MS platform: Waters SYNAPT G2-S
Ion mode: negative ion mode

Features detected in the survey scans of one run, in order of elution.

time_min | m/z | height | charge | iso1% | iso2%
6.74 | 376.179 | 1.6e3 | - | - | -
6.74 | 315.180 | 1.5e3 | - | - | -
6.74 | 469.205 | 1.5e3 | - | - | -
6.74 | 475.253 | 1.4e3 | - | - | -
6.74 | 553.260 | 1.1e3 | - | - | -
6.74 | 309.170 | 1.1e3 | - | - | -
6.74 | 337.162 | 1.0e3 | - | - | -
6.74 | 371.243 | 9.2e2 | - | - | -
6.74 | 469.241 | 8.8e2 | - | - | -
6.74 | 343.211 | 7.4e2 | - | - | -
6.80 | 525.194 | 1.7e3 | - | - | -
6.80 | 281.123 | 1.6e3 | - | - | -
6.80 | 285.170 | 1.4e3 | - | - | -
6.80 | 453.248 | 1.1e3 | - | - | -
6.80 | 399.201 | 9.2e2 | - | - | -
6.80 | 555.276 | 7.8e2 | - | - | -
6.80 | 365.196 | 6.3e2 | - | - | -
6.88 | 460.225 | 1.6e3 | - | - | -
6.88 | 327.180 | 1.4e3 | - | - | -
6.88 | 232.058 | 1.2e3 | - | - | -
6.88 | 513.233 | 1.1e3 | - | - | -
6.88 | 385.222 | 7.2e2 | - | - | -
6.94 | 491.284 | 2.1e3 | - | - | -
6.94 | 335.187 | 1.2e3 | - | - | -
6.94 | 503.284 | 1.0e3 | - | - | -
6.94 | 402.195 | 9.8e2 | - | - | -
6.94 | 501.268 | 9.7e2 | - | - | -
6.94 | 349.164 | 9.3e2 | - | - | -
6.94 | 557.260 | 9.1e2 | - | - | -
6.94 | 487.289 | 7.8e2 | - | - | -
6.94 | 417.248 | 7.4e2 | - | - | -
7.02 | 453.211 | 2.1e3 | - | - | -
7.02 | 499.253 | 2.1e3 | - | - | -
7.02 | 579.274 | 1.8e3 | - | - | -
7.02 | 353.197 | 1.2e3 | - | - | -
7.02 | 241.144 | 1.1e3 | - | - | -
7.02 | 311.185 | 9.5e2 | - | - | -
7.02 | 439.231 | 8.5e2 | - | - | -
7.02 | 429.248 | 7.6e2 | - | - | -
7.08 | 245.066 | 1.9e3 | - | - | -
7.08 | 517.299 | 1.7e3 | 1 | 43 | -
7.08 | 341.197 | 1.3e3 | - | - | -
7.08 | 598.210 | 9.3e2 | - | - | -
7.08 | 531.313 | 8.3e2 | - | - | -
7.08 | 543.277 | 8.0e2 | - | - | -
7.08 | 323.185 | 7.6e2 | - | - | -
7.16 | 193.123 | 1.9e3 | - | - | -
7.16 | 283.153 | 1.4e3 | - | - | -
7.16 | 580.277 | 1.4e3 | - | - | -
7.16 | 514.302 | 1.3e3 | - | - | -
7.16 | 523.214 | 1.1e3 | - | - | -
7.16 | 443.263 | 1.0e3 | - | - | -
7.16 | 455.263 | 9.1e2 | - | - | -
7.16 | 419.264 | 8.3e2 | - | - | -
7.16 | 501.304 | 8.1e2 | - | - | -
7.16 | 431.264 | 7.7e2 | - | - | -
7.16 | 235.926 | 6.2e2 | - | - | -
7.16 | 239.903 | 6.1e2 | - | - | -
7.16 | 505.299 | 5.2e2 | - | - | -
7.22 | 507.181 | 2.1e3 | - | - | -
7.22 | 457.242 | 2.0e3 | - | - | -
7.22 | 433.242 | 1.7e3 | - | - | -
7.22 | 347.169 | 1.5e3 | - | - | -
7.22 | 609.358 | 1.4e3 | - | - | -
7.22 | 355.247 | 1.0e3 | - | - | -
7.22 | 403.232 | 1.0e3 | - | - | -
7.22 | 377.217 | 1.0e3 | - | - | -
7.22 | 501.307 | 8.0e2 | - | - | -
7.22 | 535.205 | 7.6e2 | - | - | -
7.22 | 655.402 | 6.5e2 | - | - | -
7.22 | 337.201 | 5.8e2 | - | - | -
7.22 | 515.320 | 5.0e2 | - | - | -
7.28 | 503.321 | 1.9e3 | 1 | 21 | -
7.28 | 353.233 | 1.7e3 | - | - | -
7.28 | 481.279 | 1.3e3 | - | - | -
7.28 | 357.191 | 1.0e3 | - | - | -
7.28 | 195.139 | 8.2e2 | - | - | -
7.28 | 600.221 | 7.9e2 | - | - | -
7.28 | 489.306 | 6.4e2 | - | - | -
7.28 | 351.163 | 5.5e2 | - | - | -
7.28 | 541.297 | 5.0e2 | - | - | -
7.36 | 447.259 | 2.0e3 | - | - | -
7.36 | 427.214 | 1.8e3 | - | - | -
7.36 | 489.212 | 1.8e3 | - | - | -
7.36 | 469.242 | 1.8e3 | - | - | -
7.36 | 491.322 | 1.5e3 | - | - | -
7.36 | 479.263 | 1.2e3 | - | - | -
7.36 | 225.061 | 1.0e3 | - | - | -
7.36 | 459.258 | 9.5e2 | - | - | -
7.36 | 307.153 | 8.1e2 | - | - | -
7.36 | 496.261 | 5.6e2 | - | - | -
7.36 | 519.279 | 4.6e2 | - | - | -
7.36 | 146.961 | 4.2e2 | - | - | -
7.36 | 517.335 | 4.1e2 | - | - | -
7.36 | 242.943 | 3.0e2 | - | - | -
7.42 | 433.278 | 1.5e3 | - | - | -
7.42 | 263.128 | 1.3e3 | - | - | -
7.42 | 491.225 | 1.3e3 | - | - | -
7.42 | 327.163 | 1.2e3 | - | - | -
7.42 | 457.278 | 8.7e2 | - | - | -
7.42 | 507.144 | 8.2e2 | - | - | -
7.42 | 477.246 | 7.3e2 | - | - | -
7.42 | 267.160 | 5.2e2 | - | - | -
7.42 | 517.262 | 4.7e2 | - | - | -
7.42 | 309.206 | 2.6e2 | - | - | -
7.50 | 493.241 | 2.1e3 | - | - | -
7.50 | 130.966 | 1.0e3 | - | - | -
7.50 | 281.174 | 6.7e2 | - | - | -
7.50 | 483.291 | 5.7e2 | - | - | -
7.50 | 101.941 | 4.5e2 | - | - | -
7.56 | 183.139 | 1.6e3 | - | - | -
7.56 | 347.206 | 1.5e3 | - | - | -
7.56 | 371.207 | 1.2e3 | - | - | -
7.56 | 593.369 | 8.7e2 | - | - | -
7.56 | 461.274 | 7.4e2 | - | - | -
7.56 | 351.182 | 7.3e2 | - | - | -
7.56 | 359.207 | 7.2e2 | - | - | -
7.56 | 383.206 | 6.9e2 | - | - | -
7.56 | 537.265 | 6.7e2 | - | - | -
7.56 | 223.170 | 2.4e2 | - | - | -
7.63 | 381.227 | 2.0e3 | - | - | -
7.63 | 361.222 | 1.3e3 | - | - | -
7.63 | 197.155 | 7.3e2 | - | - | -
7.63 | 471.293 | 7.2e2 | - | - | -
7.63 | 449.213 | 5.6e2 | - | - | -
7.63 | 513.305 | 5.2e2 | - | - | -
7.63 | 381.190 | 5.0e2 | - | - | -
7.69 | 469.279 | 1.6e3 | - | - | -
7.69 | 473.272 | 1.1e3 | 1 | 45 | -
7.69 | 463.234 | 1.0e3 | - | - | -
7.69 | 319.192 | 1.0e3 | - | - | -
7.69 | 472.296 | 4.8e2 | - | - | -
7.75 | 417.192 | 6.0e2 | - | - | -
7.75 | 311.223 | 5.1e2 | - | - | -
7.75 | 280.611 | 4.9e2 | - | - | -
7.75 | 601.227 | 3.1e2 | - | - | -
7.83 | 591.351 | 1.6e3 | - | - | -
7.83 | 393.171 | 1.3e3 | 1 | 21 | -
7.83 | 483.295 | 9.2e2 | - | - | -
7.83 | 485.311 | 3.3e2 | - | - | -
7.83 | 473.310 | 2.9e2 | - | - | -
7.83 | 465.101 | 2.5e2 | - | - | -
7.83 | 194.924 | 2.5e2 | - | - | -
7.83 | 475.291 | 2.1e2 | - | - | -
7.83 | 461.156 | 2.0e2 | - | - | -
7.89 | 480.277 | 6.9e2 | - | - | -
7.89 | 241.180 | 2.8e2 | - | - | -
7.97 | 193.035 | 1.7e3 | - | - | -
7.97 | 441.250 | 8.7e2 | - | - | -
7.97 | 212.002 | 4.6e2 | - | - | -
7.97 | 157.014 | 3.7e2 | - | - | -
7.97 | 385.220 | 2.7e2 | - | - | -
7.97 | 179.054 | 2.2e2 | - | - | -
7.97 | 467.268 | 1.6e2 | - | - | -
8.02 | 600.226 | 6.8e2 | - | - | -
8.02 | 183.012 | 4.3e2 | - | - | -
8.02 | 174.864 | 4.1e2 | - | - | -
8.02 | 547.216 | 3.0e2 | - | - | -
8.02 | 602.226 | 2.0e2 | - | - | -
8.02 | 468.894 | 1.5e2 | - | - | -
8.10 | 419.209 | 1.0e3 | - | - | -
8.10 | 411.237 | 7.4e2 | 1 | 41 | -
8.10 | 375.237 | 4.9e2 | - | - | -
8.10 | 479.225 | 4.8e2 | - | - | -
8.10 | 423.238 | 1.9e2 | - | - | -
8.16 | 485.278 | 9.0e2 | - | - | -
8.16 | 387.241 | 1.4e2 | - | - | -
8.22 | 313.237 | 6.7e2 | - | - | -
8.22 | 166.910 | 2.4e2 | - | - | -
8.22 | 333.136 | 1.5e2 | - | - | -
8.30 | 529.304 | 7.8e2 | - | - | -
8.30 | 295.137 | 6.9e2 | - | - | -
8.30 | 146.939 | 5.8e2 | - | - | -
8.30 | 267.146 | 2.4e2 | - | - | -
8.30 | 199.850 | 2.4e2 | - | - | -
8.30 | 254.927 | 1.9e2 | - | - | -
8.30 | 196.903 | 1.8e2 | - | - | -
8.30 | 149.995 | 1.6e2 | - | - | -
8.35 | 150.915 | 6.3e2 | - | - | -
8.35 | 240.911 | 3.1e2 | - | - | -
8.43 | 184.917 | 2.6e2 | - | - | -
8.43 | 181.070 | 1.9e2 | - | - | -
8.49 | 118.927 | 5.8e2 | - | - | -
8.49 | 102.949 | 5.1e2 | - | - | -
8.49 | 396.890 | 4.7e2 | - | - | -
8.49 | 478.848 | 2.2e2 | - | - | -
8.57 | 573.179 | 1.3e3 | - | - | -
8.57 | 251.132 | 7.2e2 | - | - | -
8.57 | 239.900 | 1.8e2 | - | - | -
8.57 | 148.901 | 1.4e2 | - | - | -
8.63 | 233.155 | 6.3e2 | - | - | -
8.63 | 192.929 | 4.8e2 | - | - | -
8.63 | 148.919 | 2.2e2 | - | - | -
8.63 | 250.840 | 2.0e2 | - | - | -
8.63 | 112.051 | 1.6e2 | - | - | -
8.63 | 262.909 | 1.0e2 | - | - | -
8.68 | 473.281 | 5.4e2 | 1 | 32 | -
8.68 | 295.227 | 3.0e2 | - | - | -
8.68 | 231.930 | 2.5e2 | - | - | -
8.68 | 121.029 | 2.2e2 | - | - | -
